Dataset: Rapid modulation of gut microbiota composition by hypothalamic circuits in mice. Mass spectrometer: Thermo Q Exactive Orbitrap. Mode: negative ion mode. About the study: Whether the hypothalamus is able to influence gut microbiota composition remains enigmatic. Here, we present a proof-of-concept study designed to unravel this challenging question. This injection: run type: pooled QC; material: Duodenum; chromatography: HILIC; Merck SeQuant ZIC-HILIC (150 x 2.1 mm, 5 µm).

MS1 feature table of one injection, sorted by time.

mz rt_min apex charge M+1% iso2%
232.0940 13.68 2.7e5 - - -
262.1040 13.68 2.3e5 - - -
418.1579 13.68 9.2e4 - - -
179.0571 13.73 9.0e5 - - -
134.0486 13.73 8.7e5 - - -
101.0254 13.73 8.1e5 - - -
87.0094 13.73 7.1e5 - - -
154.0587 13.73 7.0e5 - - -
88.0411 13.73 6.9e5 - - -
273.1202 13.73 6.6e5 - - -
116.0730 13.73 5.5e5 - - -
147.0310 13.73 5.4e5 - - -
129.0207 13.73 5.0e5 - - -
177.0413 13.73 4.4e5 - - -
114.0573 13.73 4.2e5 - - -
130.0521 13.73 3.9e5 - - -
175.0257 13.73 3.5e5 - - -
119.0362 13.73 3.5e5 - - -
71.0139 13.73 2.9e5 - - -
303.2328 13.73 2.9e5 - - -
279.2329 13.73 2.8e5 - - -
174.0998 13.73 2.7e5 - - -
131.0726 13.73 2.6e5 - - -
146.0293 13.73 2.5e5 - - -
131.0362 13.73 2.4e5 - - -
113.0258 13.73 2.3e5 - - -
144.0677 13.73 2.2e5 - - -
99.0096 13.73 2.2e5 - - -
224.0415 13.73 2.1e5 - - -
173.0101 13.73 2.0e5 - - -
137.1057 13.73 1.8e5 - - -
160.0625 13.73 1.8e5 - - -
187.9426 13.73 1.7e5 - - -
131.0475 13.73 1.7e5 - - -
144.0466 13.73 1.7e5 - - -
145.0518 13.73 1.5e5 - - -
143.0361 13.73 1.5e5 - - -
160.0448 13.73 1.2e5 - - -
117.0571 13.73 1.2e5 - - -
236.0052 13.73 1.2e5 - - -
182.9962 13.73 1.1e5 - - -
115.0162 13.73 9.6e4 - - -
319.1265 13.73 9.5e4 - - -
229.9375 13.73 9.3e4 - - -
126.0210 13.73 9.1e4 - - -
73.0295 13.73 8.9e4 - - -
325.2386 13.73 8.8e4 - - -
159.9663 13.73 8.2e4 - - -
135.0771 13.73 6.9e4 - - -
118.0240 13.73 6.9e4 - - -
454.3033 13.73 6.2e4 - - -
221.9034 13.73 4.9e4 - - -
186.9346 13.73 4.9e4 - - -
249.9423 13.73 4.4e4 - - -
244.9854 13.73 3.6e4 - - -
132.9746 13.73 3.2e4 - - -
128.0366 13.78 8.9e5 - - -
123.0628 13.78 8.5e5 - - -
75.0090 13.78 7.3e5 - - -
104.0363 13.78 6.2e5 - - -
259.1045 13.78 5.3e5 - - -
218.0786 13.78 5.2e5 - - -
187.1095 13.78 5.0e5 - - -
158.0581 13.78 4.6e5 - - -
129.0570 13.78 4.5e5 - - -
126.0321 13.78 4.4e5 - - -
130.0634 13.78 4.0e5 - - -
145.0630 13.78 3.9e5 - - -
74.0249 13.78 3.2e5 - - -
121.0308 13.78 3.0e5 - - -
137.0368 13.78 2.9e5 - - -
158.0833 13.78 2.3e5 - - -
116.0367 13.78 2.3e5 - - -
540.0528 13.78 1.4e5 - - -
128.0730 13.78 1.2e5 - - -
322.0448 13.78 1.2e5 - - -
140.0366 13.78 1.0e5 - - -
144.0313 13.78 7.8e4 - - -
129.0319 13.78 6.6e4 - - -
153.0316 13.78 6.1e4 - - -
159.0674 13.78 5.6e4 - - -
173.0577 13.78 5.5e4 - - -
174.0418 13.78 5.1e4 - - -
157.0517 13.78 4.6e4 - - -
78.9593 13.78 4.1e4 - - -
166.0155 13.78 3.8e4 - - -
360.1532 13.78 3.6e4 - - -
136.8644 13.84 1.5e5 - - -
289.1150 13.84 1.2e5 - - -
229.0047 13.84 8.1e4 - - -
138.0321 13.84 7.4e4 - - -
187.0986 13.84 5.3e4 - - -
174.9478 13.84 3.8e4 - - -
308.0984 13.84 2.8e4 - - -
132.8691 13.89 5.7e5 - - -
164.9580 13.89 1.7e5 - - -
112.0166 13.89 1.1e5 - - -
133.0210 13.89 1.0e5 - - -
162.0572 13.89 9.2e4 - - -
435.2357 13.89 9.1e4 - - -
102.0206 13.89 7.0e4 - - -
134.0009 13.89 5.3e4 - - -
451.2700 13.89 4.5e4 - - -
420.1739 13.89 4.0e4 - - -
292.1147 13.94 2.8e5 - - -
232.9318 13.94 2.3e5 1 15 -
188.0685 13.94 2.0e5 - - -
182.9979 13.94 1.3e5 - - -
181.9481 13.94 6.6e4 - - -
112.9911 13.94 6.4e4 - - -
243.1711 13.94 5.0e4 - - -
125.0006 13.94 3.9e4 - - -
194.9248 13.94 3.7e4 - - -
188.9824 13.94 3.4e4 - - -
68.9958 14.00 5.3e5 - - -
376.1476 14.00 2.5e5 - - -
228.9990 14.00 2.1e5 - - -
301.1306 14.00 1.4e5 - - -
116.9299 14.00 1.1e5 - - -
63.9926 14.00 5.9e4 - - -
417.1737 14.00 5.7e4 - - -
114.9911 14.00 5.5e4 - - -
127.0413 14.00 4.9e4 - - -
140.9817 14.00 3.7e4 - - -
145.0882 14.00 3.2e4 - - -
182.9228 14.00 2.9e4 - - -
245.0891 14.05 2.4e5 - - -
217.9922 14.05 1.1e5 - - -
157.0129 14.05 9.0e4 - - -
152.0306 14.05 6.7e4 - - -
210.9697 14.05 5.8e4 - - -
183.0052 14.05 5.2e4 - - -
154.9293 14.05 3.2e4 - - -
183.0559 14.05 2.9e4 - - -
235.9539 14.10 4.6e5 - - -
86.0001 14.10 3.1e5 - - -
248.9220 14.10 1.9e5 - - -
172.9588 14.10 1.6e5 - - -
357.2508 14.10 1.4e5 - - -
159.9730 14.10 1.3e5 - - -
140.0131 14.10 1.2e5 - - -
164.8371 14.10 1.2e5 - - -
349.1367 14.10 1.1e5 - - -
248.9603 14.10 8.9e4 - - -
210.9321 14.10 7.5e4 - - -
197.9638 14.10 6.7e4 - - -
232.9446 14.10 6.1e4 - - -
214.8805 14.10 5.8e4 - - -
236.9535 14.10 5.3e4 - - -
168.9822 14.10 4.4e4 - - -
326.9034 14.10 3.8e4 - - -
138.8613 14.10 2.3e4 - - -
218.0787 14.16 4.9e5 - - -
90.9813 14.16 3.8e5 - - -
377.1317 14.16 1.7e5 - - -
189.9324 14.16 1.2e5 - - -
238.0206 14.16 3.0e4 - - -
232.9258 14.16 2.9e4 - - -
174.0029 14.21 5.9e4 - - -
154.0634 14.21 4.9e4 - - -
126.9063 14.21 4.4e4 - - -
141.9869 14.21 3.6e4 - - -
143.0725 14.21 3.0e4 - - -
185.0132 14.21 2.9e4 - - -
158.9798 14.21 2.9e4 - - -
158.8477 14.21 2.8e4 - - -
439.2312 14.27 4.9e4 - - -
118.9053 14.27 3.9e4 - - -
62.9853 14.27 3.6e4 - - -
91.0087 14.32 6.1e5 - - -
112.9386 14.32 3.0e5 - - -
711.2218 14.32 7.5e4 - - -
203.9372 14.32 7.1e4 - - -
135.9722 14.32 5.9e4 - - -
286.9508 14.32 5.0e4 - - -
84.0097 14.32 4.1e4 - - -
156.0064 14.32 3.8e4 - - -
194.0831 14.32 3.0e4 - - -
82.9724 14.37 5.7e5 - - -
162.8402 14.37 3.6e5 - - -
160.8431 14.37 3.4e5 - - -
187.8617 14.37 3.0e5 - - -
208.9351 14.37 1.8e5 - - -
189.8588 14.37 1.7e5 - - -
88.0045 14.37 1.4e5 - - -
142.9828 14.37 1.4e5 - - -
157.9773 14.37 1.2e5 - - -
119.9482 14.37 1.2e5 - - -
102.9578 14.37 1.1e5 - - -
258.9155 14.37 7.5e4 - - -
368.1944 14.37 6.7e4 - - -
144.9246 14.37 5.9e4 - - -
275.0994 14.37 5.7e4 - - -
180.9008 14.37 5.6e4 - - -
208.9740 14.37 5.3e4 - - -
171.0673 14.37 4.8e4 - - -
237.9503 14.37 4.8e4 - - -
240.9111 14.37 4.8e4 - - -
146.9245 14.37 4.3e4 - - -
69.0095 14.37 4.2e4 - - -
